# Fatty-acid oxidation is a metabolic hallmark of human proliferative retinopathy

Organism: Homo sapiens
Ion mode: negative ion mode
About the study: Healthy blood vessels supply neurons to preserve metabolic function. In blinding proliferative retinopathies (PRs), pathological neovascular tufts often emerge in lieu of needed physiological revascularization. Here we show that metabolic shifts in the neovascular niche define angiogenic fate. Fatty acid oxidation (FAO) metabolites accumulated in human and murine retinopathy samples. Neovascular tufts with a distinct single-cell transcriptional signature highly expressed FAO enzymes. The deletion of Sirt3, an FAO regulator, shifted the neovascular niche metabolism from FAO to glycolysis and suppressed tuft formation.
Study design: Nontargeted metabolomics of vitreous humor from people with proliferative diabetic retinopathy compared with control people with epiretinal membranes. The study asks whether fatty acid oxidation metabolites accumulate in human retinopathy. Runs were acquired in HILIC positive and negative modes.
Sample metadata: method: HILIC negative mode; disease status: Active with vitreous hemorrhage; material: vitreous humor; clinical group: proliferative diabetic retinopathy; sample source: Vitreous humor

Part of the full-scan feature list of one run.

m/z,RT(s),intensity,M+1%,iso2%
214.082,204,2.7e5,-,-
264.016,204,2.1e5,-,-
283.029,204,1.6e5,-,-
442.271,204,1.4e5,-,-
203.002,204,9.5e5,-,-
307.028,204,6.8e5,-,-
188.002,204,4.8e5,-,-
701.027,204,1.8e5,-,-
142.022,204,5.9e5,-,-
144.024,204,2.0e5,-,-
212.085,204,3.3e5,-,-
216.031,205,4.2e5,-,-
471.034,205,4.2e5,-,-
716.045,205,2.8e5,-,-
317.021,205,2.6e5,-,-
128.005,205,2.3e5,-,-
171.139,205,2.2e5,-,-
97.066,205,1.8e5,-,-
574.995,205,4.0e5,-,-
134.028,205,2.4e5,-,-
141.070,205,3.9e5,-,-
212.064,205,3.9e5,-,-
122.022,205,3.5e5,-,-
182.013,205,1.6e5,-,-
492.286,206,2.9e5,-,-
486.316,206,2.7e5,-,-
435.276,206,1.9e5,-,-
156.997,206,1.8e5,-,-
381.010,206,1.6e5,-,-
173.046,206,1.4e5,-,-
592.029,207,1.6e5,-,-
127.051,207,9.3e5,-,-
166.018,207,6.1e5,-,-
502.100,207,2.1e5,-,-
175.092,207,1.5e5,-,-
161.046,207,1.3e5,-,-
118.051,207,1.6e6,-,-
140.965,207,3.6e5,-,-
292.011,207,1.5e5,-,-
174.088,208,1.6e6,-,-
256.092,208,1.2e6,7,-
338.095,208,3.7e5,-,-
328.985,208,1.4e5,-,-
131.083,208,1.4e6,-,-
212.085,208,3.8e5,-,-
157.123,208,3.3e5,-,-
420.098,208,2.9e5,-,-
413.004,208,1.6e5,-,-
212.086,209,3.4e5,-,-
99.006,209,1.7e6,-,-
249.976,210,2.0e5,-,-
295.052,210,1.5e5,-,-
283.029,210,1.5e5,-,-
413.053,210,1.1e6,16,-
559.124,210,4.9e5,-,-
299.006,210,3.0e5,-,-
332.053,210,2.0e5,-,-
496.059,210,1.4e5,-,-
555.079,211,1.5e6,18,-
364.060,211,4.7e5,-,-
228.062,211,2.4e5,-,-
125.036,211,1.5e5,-,-
476.339,211,1.5e5,-,-
139.979,211,3.0e5,-,-
450.108,211,1.6e5,-,-
235.017,211,1.5e5,-,-
395.116,211,7.7e5,10,-
212.065,211,3.5e5,-,-
435.276,211,2.5e5,-,-
368.105,211,1.9e5,-,-
137.138,211,1.4e5,-,-
249.047,211,1.6e6,9,-
167.044,211,1.6e6,-,-
331.050,211,1.3e6,-,-
286.102,211,7.7e5,11,-
477.119,211,7.3e5,20,-
146.059,211,5.1e5,-,-
101.072,211,3.7e5,-,-
641.127,211,2.6e5,-,-
481.164,211,1.6e5,-,-
141.026,212,8.7e5,-,-
637.083,212,8.1e5,-,-
109.041,212,4.4e5,-,-
74.025,212,4.2e5,-,-
282.057,212,6.4e5,-,-
213.049,212,6.3e5,-,-
723.131,212,1.5e5,-,-
560.127,212,1.5e5,-,-
128.035,212,1.5e6,-,-
495.056,212,6.4e5,-,-
577.060,212,4.4e5,-,-
446.064,212,3.7e5,-,-
719.087,212,3.5e5,-,-
528.066,212,1.9e5,-,-
119.054,212,3.5e5,-,-
638.086,212,2.2e5,-,-
554.372,212,2.2e5,-,-
417.098,212,1.8e5,-,-
495.304,212,1.6e5,-,-
541.060,212,1.5e5,-,-
266.140,213,2.7e5,-,-
348.143,213,2.2e5,-,-
377.056,213,2.0e5,-,-
659.064,213,1.9e5,-,-
499.328,213,3.3e5,-,-
526.346,213,2.7e5,-,-
508.317,213,2.5e5,-,-
214.079,213,2.2e5,-,-
481.317,213,2.1e5,-,-
475.307,213,1.8e5,-,-
258.096,213,1.8e5,-,-
439.307,213,1.7e5,-,-
691.388,213,1.9e5,-,-
595.023,213,1.7e5,-,-
617.350,213,2.8e5,-,-
431.016,213,2.7e5,-,-
222.150,213,2.3e5,-,-
141.035,213,2.0e5,-,-
140.997,213,1.7e5,-,-
118.059,214,5.2e5,-,-
212.085,214,3.5e5,-,-
145.051,214,3.4e5,-,-
467.302,214,3.3e5,-,-
281.062,214,3.0e5,-,-
363.065,214,1.6e5,-,-
103.004,214,2.7e5,-,-
414.254,214,2.3e5,-,-
196.029,214,2.1e5,-,-
75.009,214,1.9e5,-,-
190.982,214,1.5e5,-,-
643.364,214,1.5e5,-,-
451.307,214,1.9e5,-,-
661.375,215,1.4e5,-,-
206.011,215,6.2e5,-,-
212.064,215,3.3e5,-,-
230.039,215,2.8e5,-,-
426.076,215,1.9e5,-,-
131.071,216,3.6e5,-,-
349.013,216,3.4e5,-,-
344.073,216,3.2e5,-,-
202.049,216,2.4e5,-,-
263.073,216,2.3e5,-,-
203.029,216,1.8e5,-,-
87.009,216,1.6e5,-,-
329.128,216,1.5e5,-,-
288.014,216,1.4e5,-,-
114.025,216,1.4e5,-,-
482.302,216,2.3e5,-,-
267.010,216,2.3e5,-,-
126.003,216,1.7e5,-,-
285.047,216,1.3e5,-,-
212.085,216,3.4e5,-,-
189.990,216,2.1e5,-,-
513.019,216,1.6e5,-,-
142.023,216,5.4e5,-,-
284.052,216,4.2e5,-,-
202.033,216,3.7e5,-,-
366.055,216,2.8e5,-,-
448.058,216,2.3e5,-,-
305.041,216,2.1e5,-,-
225.995,216,1.7e5,-,-
370.017,216,1.4e5,-,-
185.007,217,7.2e5,-,-
195.025,217,3.9e5,-,-
262.070,217,1.5e6,-,-
139.985,217,2.7e5,-,-
146.966,217,1.9e5,-,-
390.001,217,1.5e5,-,-
212.064,217,3.7e5,-,-
184.098,217,3.3e5,-,-
495.304,217,1.5e5,-,-
182.013,217,1.3e5,-,-
143.991,218,1.6e6,-,-
116.072,218,3.6e5,-,-
567.029,218,2.5e5,-,-
649.032,218,1.9e5,-,-
574.995,218,3.9e5,-,-
346.019,218,3.6e5,-,-
305.005,218,2.1e5,-,-
537.016,218,4.3e5,-,-
305.041,218,1.9e5,-,-
103.040,218,1.6e6,-,-
126.905,218,3.5e5,-,-
212.065,219,3.4e5,-,-
211.064,219,4.6e5,-,-
739.003,219,2.1e5,-,-
716.045,219,1.8e5,-,-
605.041,219,1.4e5,-,-
156.028,219,2.9e5,-,-
129.019,219,2.5e5,-,-
553.037,219,2.4e5,-,-
406.249,219,1.7e5,-,-
450.294,219,1.6e5,-,-
515.300,219,1.6e5,-,-
214.079,219,1.5e5,-,-
278.032,219,1.5e5,-,-
165.092,219,1.4e5,-,-
299.006,220,3.6e5,-,-
656.999,220,2.9e5,-,-
264.016,220,2.3e5,-,-
